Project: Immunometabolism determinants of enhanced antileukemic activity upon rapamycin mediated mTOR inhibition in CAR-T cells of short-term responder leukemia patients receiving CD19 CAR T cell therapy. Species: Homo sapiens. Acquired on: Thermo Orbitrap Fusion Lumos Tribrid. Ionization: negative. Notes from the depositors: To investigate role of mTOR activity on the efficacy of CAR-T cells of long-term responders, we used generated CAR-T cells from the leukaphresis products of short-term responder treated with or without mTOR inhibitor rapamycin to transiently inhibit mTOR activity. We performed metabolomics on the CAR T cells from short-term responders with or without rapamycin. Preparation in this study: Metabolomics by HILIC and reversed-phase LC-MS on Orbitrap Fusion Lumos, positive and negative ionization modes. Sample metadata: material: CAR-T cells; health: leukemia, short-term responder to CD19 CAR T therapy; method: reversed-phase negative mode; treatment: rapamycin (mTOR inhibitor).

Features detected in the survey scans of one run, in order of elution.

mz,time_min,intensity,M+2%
195.8552,17.87,9.7e4,-
129.8673,17.87,7.4e4,-
241.8990,17.88,3.9e5,-
207.9186,17.88,2.9e5,-
226.9093,17.88,9.2e4,-
242.8874,17.89,4.7e5,-
232.8588,17.89,4.3e5,-
245.8948,17.89,4.2e5,-
234.8558,17.89,2.9e5,-
259.8775,17.89,2.8e5,-
269.9063,17.89,2.0e5,-
191.9464,17.89,2.0e5,-
244.8845,17.89,1.5e5,-
224.9214,17.89,1.4e5,-
197.8522,17.89,1.3e5,-
324.8463,17.89,1.0e5,-
320.9038,17.89,8.5e4,-
246.8643,17.89,7.7e4,-
256.8932,17.90,1.0e5,-
240.9024,17.90,9.3e4,-
261.8745,17.90,9.0e4,-
163.9288,17.90,7.7e4,-
212.9108,17.91,1.2e5,-
369.8439,17.91,1.1e5,-
174.9264,17.91,7.8e4,-
208.9355,17.91,7.6e4,-
163.8975,17.92,5.7e5,-
132.9235,17.92,4.1e5,-
145.9238,17.92,1.1e5,-
101.9338,17.92,8.2e4,-
119.9075,17.94,5.1e5,-
165.8945,17.94,2.0e5,-
121.9046,17.94,1.7e5,-
185.0126,17.94,9.7e4,-
157.8631,17.95,5.1e5,-
127.8702,17.95,5.0e5,-
163.8470,17.95,3.4e5,-
159.8601,17.95,3.0e5,-
155.8658,17.95,2.3e5,-
140.9863,17.95,1.6e5,-
116.9322,17.95,1.2e5,-
259.8559,17.95,8.9e4,-
160.8421,17.96,5.8e5,-
161.8500,17.96,3.7e5,-
259.8161,17.96,3.2e5,-
277.7701,17.96,3.0e5,92
243.7905,17.96,3.0e5,-
179.8411,17.96,2.4e5,-
203.8444,17.96,2.3e5,-
251.8223,17.96,2.2e5,37
181.8378,17.96,1.9e5,-
165.8440,17.96,1.1e5,-
258.8190,17.96,7.5e4,-
162.8392,17.97,5.5e5,-
193.8158,17.97,4.9e5,-
241.7936,17.97,4.3e5,-
153.8687,17.97,3.4e5,-
295.7365,17.97,2.6e5,-
136.8918,17.97,2.3e5,-
164.8362,17.97,1.8e5,-
196.8115,17.97,1.7e5,-
177.8450,17.97,1.4e5,-
211.8308,17.97,1.3e5,-
119.9470,17.97,1.2e5,-
203.7991,17.97,9.4e4,-
281.7642,17.97,9.1e4,-
100.9337,17.98,6.6e5,-
118.9268,17.98,5.5e5,-
297.7335,17.98,3.1e5,57
256.8464,17.98,3.0e5,-
217.8540,17.98,2.5e5,-
404.0568,17.98,2.4e5,87
174.8872,17.98,1.9e5,-
341.7190,17.98,1.3e5,-
290.8539,17.98,1.3e5,-
184.9160,17.98,1.3e5,-
214.8593,17.98,1.2e5,-
316.7791,17.98,1.1e5,-
135.8948,17.98,9.7e4,-
343.7160,17.98,8.9e4,-
218.8527,17.98,8.8e4,-
199.8507,17.99,1.2e5,-
246.8865,17.99,9.6e4,-
200.8589,17.99,9.2e4,-
224.8270,18.00,6.7e5,-
161.9137,18.00,5.1e5,-
201.9061,18.00,3.5e5,-
226.8241,18.00,2.2e5,-
278.8410,18.00,1.4e5,-
268.8124,18.00,9.8e4,-
229.9014,18.00,8.0e4,-
273.8272,18.01,3.5e5,-
275.8241,18.01,3.1e5,-
245.8948,18.01,3.0e5,-
249.8489,18.01,2.4e5,-
209.9490,18.01,1.8e5,-
251.8459,18.01,1.6e5,-
225.9266,18.01,1.5e5,-
269.9064,18.01,1.3e5,-
329.8385,18.01,1.2e5,-
277.8211,18.01,9.6e4,-
276.8677,18.01,7.7e4,-
259.8775,18.02,2.0e5,-
214.8800,18.02,1.5e5,-
378.7785,18.02,1.0e5,-
241.8992,18.02,8.9e4,-
311.8335,18.02,8.5e4,-
224.9088,18.03,7.9e4,-
127.0012,18.05,1.4e5,-
180.0337,18.08,9.7e4,-
135.9710,18.09,1.6e5,-
199.0071,18.10,1.2e5,-
283.8558,18.11,1.0e5,-
342.8249,18.14,1.2e5,-
162.9825,18.17,2.7e5,-
118.9925,18.17,1.1e5,-
410.8126,18.19,7.6e4,-
223.9020,18.25,1.1e5,-
200.9980,18.26,8.5e4,-
350.8583,18.31,1.2e5,-
227.8944,18.32,5.5e5,-
199.8988,18.32,1.3e5,-
424.1144,18.32,1.3e5,38
498.7840,18.32,1.1e5,-
137.8990,18.33,1.1e5,-
305.8608,18.33,7.4e4,-
135.9020,18.34,3.4e5,-
420.8413,18.37,4.0e5,-
235.9149,18.41,7.7e4,-
